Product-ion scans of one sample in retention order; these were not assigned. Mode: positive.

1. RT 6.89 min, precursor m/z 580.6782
- (89.0589,16)
- (121.0636,23)
- (124.0796,7)
- (133.0847,35)
- (144.0744,10)
- (147.0798,8)
- (166.0896,7)
- (177.1114,22)
- (233.0720,9)
- (247.2071,14)
- (271.1516,8)
- (287.1460,8)
- (407.2039,16)
- (419.2295,10)
- (451.2332,21)
- (495.2580,12)
- (536.6475,11)
- (578.3658,30)
- (578.6711,85)
- (578.8701,16)
- (579.0058,72)
- (580.6762,999)

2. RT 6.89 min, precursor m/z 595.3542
- (89.0579,13)
- (121.0639,9)
- (124.0787,11)
- (133.0848,36)
- (166.0897,12)
- (177.1116,14)
- (189.0411,11)
- (247.2067,15)
- (291.2332,6)
- (331.1769,6)
- (363.1773,7)
- (407.2043,17)
- (408.2128,8)
- (451.2365,13)
- (463.2505,7)
- (495.2568,10)
- (551.3315,14)
- (551.6555,11)
- (566.0024,6)
- (593.3450,78)
- (593.6799,66)
- (595.3528,999)

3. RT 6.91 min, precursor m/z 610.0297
- (89.0585,22)
- (121.0645,24)
- (124.0789,18)
- (133.0862,42)
- (177.1125,21)
- (277.0909,17)
- (291.2338,15)
- (343.2202,20)
- (512.6155,18)
- (551.3292,27)
- (556.6475,17)
- (565.9996,71)
- (566.3320,54)
- (566.6724,28)
- (567.0004,18)
- (571.3294,28)
- (606.4343,69)
- (607.4370,48)
- (608.0233,79)
- (608.3597,75)
- (608.4414,19)
- (610.0272,999)

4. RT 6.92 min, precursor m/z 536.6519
- (89.0583,27)
- (121.0644,19)
- (124.0788,13)
- (133.0845,47)
- (177.1134,21)
- (189.0425,12)
- (199.0958,11)
- (233.0708,18)
- (243.1245,10)
- (247.2086,16)
- (271.1537,10)
- (287.1515,16)
- (407.2088,23)
- (451.2345,23)
- (495.2589,19)
- (507.2866,13)
- (534.3408,53)
- (534.6447,169)
- (534.8452,28)
- (534.9792,149)
- (536.6495,999)

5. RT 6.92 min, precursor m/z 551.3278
- (73.0286,11)
- (89.0575,25)
- (121.0636,27)
- (133.0852,46)
- (155.0657,9)
- (166.0882,17)
- (177.1122,24)
- (233.0720,17)
- (247.2040,18)
- (277.0982,15)
- (291.2319,10)
- (315.1820,9)
- (375.2010,10)
- (407.2043,20)
- (451.2325,25)
- (452.2463,10)
- (495.2592,15)
- (507.2874,18)
- (525.2885,10)
- (549.3210,166)
- (549.6566,103)
- (551.3260,999)

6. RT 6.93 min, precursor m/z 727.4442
- (89.0584,13)
- (121.0634,8)
- (124.0794,5)
- (133.0851,28)
- (155.0975,5)
- (165.0909,6)
- (177.1121,12)
- (247.2060,11)
- (291.2334,11)
- (724.4344,11)
- (724.9358,8)
- (727.4429,999)

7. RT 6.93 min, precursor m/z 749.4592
- (89.0586,13)
- (121.0629,7)
- (133.0848,22)
- (166.0904,5)
- (177.1109,11)
- (247.2059,10)
- (291.2325,9)
- (683.4141,5)
- (746.4495,11)
- (746.9492,11)
- (749.4560,999)

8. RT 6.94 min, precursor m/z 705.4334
- (89.0595,11)
- (124.0800,6)
- (133.0854,20)
- (177.1120,9)
- (247.2076,11)
- (291.2339,7)
- (702.4227,11)
- (702.9240,9)
- (705.4320,999)

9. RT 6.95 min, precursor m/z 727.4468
- (89.0586,8)
- (121.0636,6)
- (133.0849,16)
- (177.1131,6)
- (247.2090,8)
- (291.2331,10)
- (724.4398,10)
- (724.9417,7)
- (725.4416,5)
- (727.4452,999)

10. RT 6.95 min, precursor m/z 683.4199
- (89.0590,11)
- (121.0639,6)
- (133.0857,18)
- (177.1128,8)
- (247.2073,8)
- (291.2347,10)
- (680.4099,12)
- (680.9135,8)
- (683.4176,999)

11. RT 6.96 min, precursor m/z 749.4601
- (89.0581,11)
- (121.0642,5)
- (124.0808,5)
- (133.0846,21)
- (155.1015,7)
- (166.0920,6)
- (177.1126,8)
- (247.2079,11)
- (683.4220,21)
- (683.9203,14)
- (684.4260,9)
- (705.4407,6)
- (705.9387,7)
- (746.4528,7)
- (746.9503,9)
- (747.4631,6)
- (747.9536,7)
- (749.4593,999)

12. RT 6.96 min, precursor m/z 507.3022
- (89.0600,33)
- (91.0530,33)
- (111.0432,32)
- (121.0653,75)
- (131.0473,40)
- (133.0857,136)
- (165.0923,44)
- (177.1122,33)
- (189.0440,55)
- (199.0957,59)
- (214.1178,34)
- (233.0721,56)
- (243.1228,33)
- (251.0755,34)
- (271.1529,38)
- (287.1464,52)
- (297.1103,36)
- (407.2043,36)
- (451.2337,37)
- (504.3544,48)
- (505.2981,214)
- (507.3033,999)

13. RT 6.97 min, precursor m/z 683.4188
- (89.0585,7)
- (133.0850,13)
- (177.1121,7)
- (247.2068,8)
- (291.2328,6)
- (680.4105,12)
- (680.9154,10)
- (683.4179,999)

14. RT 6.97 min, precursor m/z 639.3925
- (89.0592,8)
- (121.0641,6)
- (133.0852,14)
- (177.1124,6)
- (247.2066,9)
- (291.2350,6)
- (636.3820,16)
- (636.8836,11)
- (639.3906,999)

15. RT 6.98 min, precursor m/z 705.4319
- (89.0581,9)
- (133.0849,17)
- (177.1127,12)
- (247.2076,8)
- (291.2354,5)
- (365.1385,9)
- (639.3925,15)
- (639.8873,10)
- (647.3730,8)
- (702.4222,10)
- (702.9307,7)
- (705.4316,999)

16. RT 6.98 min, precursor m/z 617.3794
- (89.0588,10)
- (121.0643,8)
- (133.0855,12)
- (247.2059,7)
- (477.9964,8)
- (540.0136,26)
- (558.0252,6)
- (614.3680,19)
- (614.8685,14)
- (615.3710,7)
- (617.3772,999)

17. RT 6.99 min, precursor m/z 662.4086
- (133.0847,47)
- (177.1123,23)
- (247.2084,25)
- (659.3975,27)
- (662.4072,999)

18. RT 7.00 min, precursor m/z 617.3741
- (89.0590,10)
- (121.0631,6)
- (133.0843,11)
- (147.0796,5)
- (247.2065,8)
- (331.9526,6)
- (393.9726,11)
- (413.9812,7)
- (415.9748,6)
- (455.9919,9)
- (475.9929,10)
- (477.9934,15)
- (540.0096,41)
- (558.0208,13)
- (614.3625,18)
- (614.8650,13)
- (615.3705,8)
- (617.3732,999)

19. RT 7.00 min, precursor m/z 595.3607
- (89.0576,6)
- (121.0632,11)
- (133.0852,13)
- (177.1118,5)
- (247.2055,6)
- (592.3519,20)
- (592.8541,11)
- (593.3530,8)
- (595.3600,999)

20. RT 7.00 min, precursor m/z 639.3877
- (89.0578,8)
- (121.0639,6)
- (133.0847,14)
- (177.1122,11)
- (247.2027,6)
- (365.1429,6)
- (573.3475,7)
- (636.3782,21)
- (636.8771,9)
- (637.3849,8)
- (639.3863,999)

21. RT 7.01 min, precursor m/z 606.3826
- (89.0581,58)
- (133.0851,186)
- (144.0758,88)
- (177.1121,130)
- (233.0692,91)
- (247.2054,143)
- (303.1163,53)
- (363.1794,91)
- (407.2023,115)
- (451.2284,145)
- (495.2565,116)
- (573.3476,999)
- (573.8492,602)
- (574.3527,294)
- (574.8496,62)
- (581.3290,159)
- (581.8338,67)
- (602.8504,90)
- (603.3494,145)
- (603.8477,75)
- (604.3442,61)
- (604.6751,134)

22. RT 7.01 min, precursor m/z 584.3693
- (89.0579,177)
- (121.0628,115)
- (133.0845,226)
- (144.0761,122)
- (147.0788,67)
- (165.0895,91)
- (177.1104,167)
- (247.2046,166)
- (277.0953,65)
- (291.2331,133)
- (363.1788,120)
- (407.2043,178)
- (451.2334,275)
- (495.2603,156)
- (551.3319,999)
- (551.8349,504)
- (552.3379,180)
- (559.3144,187)
- (559.8184,105)
- (581.0085,64)
- (581.3378,201)
- (584.3643,60)

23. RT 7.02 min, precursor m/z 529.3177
- (89.0580,14)
- (121.0634,19)
- (133.0826,13)
- (247.2052,6)
- (287.1454,6)
- (419.2231,5)
- (466.7490,5)
- (526.3068,27)
- (526.8084,21)
- (527.3137,14)
- (529.3165,999)

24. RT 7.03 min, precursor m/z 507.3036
- (80.0527,6)
- (89.0578,24)
- (119.0832,7)
- (121.0628,24)
- (124.0778,11)
- (133.0848,27)
- (147.0788,7)
- (155.0651,5)
- (165.0911,7)
- (177.1098,9)
- (227.1215,8)
- (247.2039,18)
- (331.1728,6)
- (407.1980,5)
- (444.2378,5)
- (464.2529,12)
- (504.2993,24)
- (504.7992,26)
- (505.2955,21)
- (507.3033,999)

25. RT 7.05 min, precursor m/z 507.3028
- (89.0570,14)
- (121.0617,10)
- (133.0834,18)
- (147.0787,7)
- (149.0937,10)
- (199.0911,13)
- (215.0899,7)
- (243.1196,11)
- (247.2001,17)
- (287.1479,12)
- (289.1249,7)
- (315.1817,10)
- (331.1706,13)
- (375.1993,9)
- (419.2301,9)
- (435.2066,9)
- (444.2308,10)
- (463.2532,9)
- (504.2963,51)
- (504.7976,16)
- (505.2981,24)
- (507.3021,999)

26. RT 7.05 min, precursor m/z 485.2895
- (89.0586,19)
- (121.0612,13)
- (122.0637,8)
- (133.0831,22)
- (147.0800,11)
- (155.0657,9)
- (196.0828,11)
- (233.0727,8)
- (243.1169,19)
- (246.1080,8)
- (287.1431,13)
- (331.1729,11)
- (341.3052,11)
- (376.2108,10)
- (419.2239,10)
- (422.2173,11)
- (429.3151,8)
- (463.2599,9)
- (482.2782,41)
- (482.7860,32)
- (483.2821,32)
- (485.2893,999)

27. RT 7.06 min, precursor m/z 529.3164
- (89.0577,15)
- (102.0644,8)
- (121.0621,13)
- (124.0793,11)
- (133.0834,8)
- (177.1116,8)
- (211.1327,8)
- (341.3049,10)
- (419.2193,10)
- (526.3102,16)
- (526.6406,35)
- (526.8084,23)
- (526.9800,25)
- (527.3177,17)
- (529.3154,999)

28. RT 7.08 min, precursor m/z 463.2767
- (89.0594,91)
- (243.1203,77)
- (278.0015,49)
- (375.1978,49)
- (379.1581,581)
- (380.1633,166)
- (385.1735,70)
- (397.1725,719)
- (398.1732,92)
- (415.1827,399)
- (415.6945,49)
- (416.1849,135)
- (433.1943,645)
- (434.1978,119)
- (435.1819,63)
- (435.2159,71)
- (451.2032,125)
- (460.2676,52)
- (460.7664,52)
- (461.2961,65)
- (463.2757,999)

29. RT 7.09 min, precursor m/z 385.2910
- (385.1755,206)
- (385.2905,999)

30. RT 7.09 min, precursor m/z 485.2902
- (89.0573,67)
- (133.0843,94)
- (146.0921,57)
- (163.0258,56)
- (331.1762,51)
- (363.1818,57)
- (385.1779,101)
- (386.1768,59)
- (417.2213,66)
- (482.7874,57)
- (483.3448,62)
- (485.2885,999)

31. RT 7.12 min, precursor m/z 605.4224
- (120.0799,6)
- (133.0872,10)
- (144.0735,7)
- (385.1750,7)
- (573.3386,22)
- (573.8489,16)
- (585.6763,7)
- (602.1967,9)
- (602.3503,31)
- (602.8610,25)
- (603.2094,11)
- (603.3655,21)
- (605.4230,999)

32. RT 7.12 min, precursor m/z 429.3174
- (85.0268,6)
- (239.1788,6)
- (353.1995,6)
- (385.1843,7)
- (386.1800,16)
- (429.3172,999)

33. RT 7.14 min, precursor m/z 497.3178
- (89.0585,21)
- (133.0831,17)
- (135.0942,9)
- (199.0909,10)
- (277.0894,9)
- (379.1614,34)
- (385.1766,22)
- (397.1775,25)
- (415.1802,21)
- (433.1898,32)
- (451.1968,19)
- (477.3091,9)
- (494.3076,25)
- (494.8112,26)
- (495.3053,31)
- (497.3191,999)

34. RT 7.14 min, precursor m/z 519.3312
- (517.3712,999)
- (519.3308,869)

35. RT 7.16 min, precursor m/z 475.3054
- (89.0580,20)
- (472.2927,38)
- (472.7959,27)
- (473.3434,999)
- (475.3047,811)

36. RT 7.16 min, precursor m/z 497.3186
- (89.0579,17)
- (124.0802,7)
- (125.0951,6)
- (133.0821,15)
- (177.1084,7)
- (233.0684,8)
- (311.2556,6)
- (379.1571,14)
- (385.1792,12)
- (397.1702,15)
- (415.1804,16)
- (433.1946,7)
- (472.2909,6)
- (494.3082,55)
- (494.8119,28)
- (495.3119,15)
- (497.3178,999)

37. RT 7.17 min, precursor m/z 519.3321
- (89.0560,15)
- (133.0840,19)
- (177.1083,12)
- (385.1819,16)
- (413.1399,12)
- (494.3077,10)
- (516.3223,30)
- (516.8249,21)
- (517.3708,478)
- (519.3304,999)

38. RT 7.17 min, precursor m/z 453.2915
- (71.0864,12)
- (89.0589,16)
- (133.0820,11)
- (385.1779,22)
- (450.2849,39)
- (450.7863,39)
- (451.2800,32)
- (453.2913,999)

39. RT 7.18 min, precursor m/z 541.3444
- (89.0581,11)
- (121.0624,10)
- (133.0830,7)
- (177.1084,5)
- (379.1627,6)
- (538.3424,8)
- (538.8382,11)
- (539.3134,9)
- (541.3438,999)

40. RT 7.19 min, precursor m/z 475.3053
- (71.0839,9)
- (102.0649,14)
- (133.0829,12)
- (189.0423,9)
- (233.0648,17)
- (341.2053,10)
- (472.2987,37)
- (472.7978,27)
- (473.2520,9)
- (473.3430,402)
- (475.3041,999)

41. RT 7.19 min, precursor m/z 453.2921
- (89.0574,11)
- (133.0815,22)
- (177.1075,13)
- (233.0652,16)
- (275.1088,10)
- (277.0968,12)
- (319.1898,10)
- (335.1932,10)
- (385.1760,22)
- (450.2188,9)
- (450.2847,69)
- (450.7820,59)
- (451.2899,18)
- (453.2918,999)

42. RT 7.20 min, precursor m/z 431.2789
- (73.0258,21)
- (89.0586,53)
- (133.0845,27)
- (207.0500,26)
- (233.0671,31)
- (335.1823,26)
- (428.2677,49)
- (428.7719,76)
- (429.3178,999)
- (431.2783,876)

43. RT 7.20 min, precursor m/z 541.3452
- (89.0582,12)
- (102.0651,11)
- (124.0800,5)
- (177.1120,13)
- (233.0642,7)
- (507.2846,5)
- (538.3365,14)
- (538.8332,13)
- (539.3389,7)
- (541.3439,999)

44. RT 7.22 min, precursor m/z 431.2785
- (85.0991,30)
- (133.0829,49)
- (189.0438,34)
- (311.2920,25)
- (428.2664,65)
- (428.7701,116)
- (429.2751,73)
- (429.3164,171)
- (431.2777,999)

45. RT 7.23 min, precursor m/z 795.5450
- (795.5458,999)

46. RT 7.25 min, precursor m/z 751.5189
- (751.5187,999)

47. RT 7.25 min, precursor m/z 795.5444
- (795.5455,999)

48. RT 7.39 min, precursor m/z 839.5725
- (837.5577,6)
- (839.5726,999)

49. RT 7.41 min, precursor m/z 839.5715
- (839.5718,999)

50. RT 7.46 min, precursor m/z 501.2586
- (215.0400,356)
- (271.0678,56)
- (325.1920,52)
- (327.1355,85)
- (343.1269,53)
- (371.1209,87)
- (399.1899,95)
- (400.1847,47)
- (401.2082,142)
- (427.1846,135)
- (443.3339,77)
- (445.1945,207)
- (497.8201,48)
- (498.3183,158)
- (499.2840,68)
- (499.3564,181)
- (501.2581,999)

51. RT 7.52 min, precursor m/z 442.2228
- (159.0161,177)
- (177.0270,100)
- (179.0658,892)
- (180.0695,57)
- (202.9692,43)
- (213.0273,48)
- (231.0369,77)
- (233.0568,34)
- (233.0902,45)
- (259.0321,739)
- (260.0370,33)
- (277.0449,93)
- (287.0998,238)
- (289.1158,69)
- (315.0950,886)
- (316.0990,71)
- (333.1049,479)
- (343.1632,281)
- (345.1791,71)
- (371.1569,187)
- (389.1686,999)
- (390.1717,86)

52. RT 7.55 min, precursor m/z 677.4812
- (337.1036,17)
- (365.1288,18)
- (619.4441,8)
- (635.4078,9)
- (675.4207,12)
- (675.4899,7)
- (677.4791,999)

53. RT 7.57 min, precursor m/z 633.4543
- (337.1075,6)
- (575.4110,8)
- (631.4353,9)
- (633.4534,999)

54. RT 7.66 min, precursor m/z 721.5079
- (337.0999,16)
- (719.4580,17)
- (721.5081,999)

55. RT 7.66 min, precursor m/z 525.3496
- (133.0868,23)
- (211.0518,22)
- (523.2778,26)
- (523.3271,27)
- (525.3483,999)

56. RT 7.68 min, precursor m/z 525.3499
- (89.0574,43)
- (339.2869,31)
- (522.3454,22)
- (523.3144,21)
- (525.3489,999)

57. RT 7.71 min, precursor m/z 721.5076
- (719.4138,50)
- (721.5074,999)

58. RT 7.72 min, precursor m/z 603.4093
- (603.4083,999)

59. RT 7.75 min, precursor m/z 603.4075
- (105.0300,32)
- (601.4128,33)
- (603.4091,999)

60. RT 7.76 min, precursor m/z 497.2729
- (395.2122,169)
- (497.2707,999)

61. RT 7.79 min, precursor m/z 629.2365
- (261.1064,410)
- (262.1097,68)
- (409.1251,226)
- (410.1219,73)
- (507.2036,82)
- (508.1955,75)
- (626.3393,52)
- (626.6783,65)
- (629.2354,999)

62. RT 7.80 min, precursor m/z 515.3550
- (443.3376,38)
- (513.3558,76)
- (515.3549,999)

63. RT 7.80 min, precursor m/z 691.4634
- (662.0287,999)
- (689.4619,666)

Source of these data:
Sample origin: Homo sapiens
Mass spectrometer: maXis
Preparation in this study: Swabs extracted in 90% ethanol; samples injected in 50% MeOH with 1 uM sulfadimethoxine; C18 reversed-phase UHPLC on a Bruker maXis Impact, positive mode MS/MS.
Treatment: after probiotic supplement
Method: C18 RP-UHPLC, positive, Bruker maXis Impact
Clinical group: pregnant
Material: vaginal swab
Project: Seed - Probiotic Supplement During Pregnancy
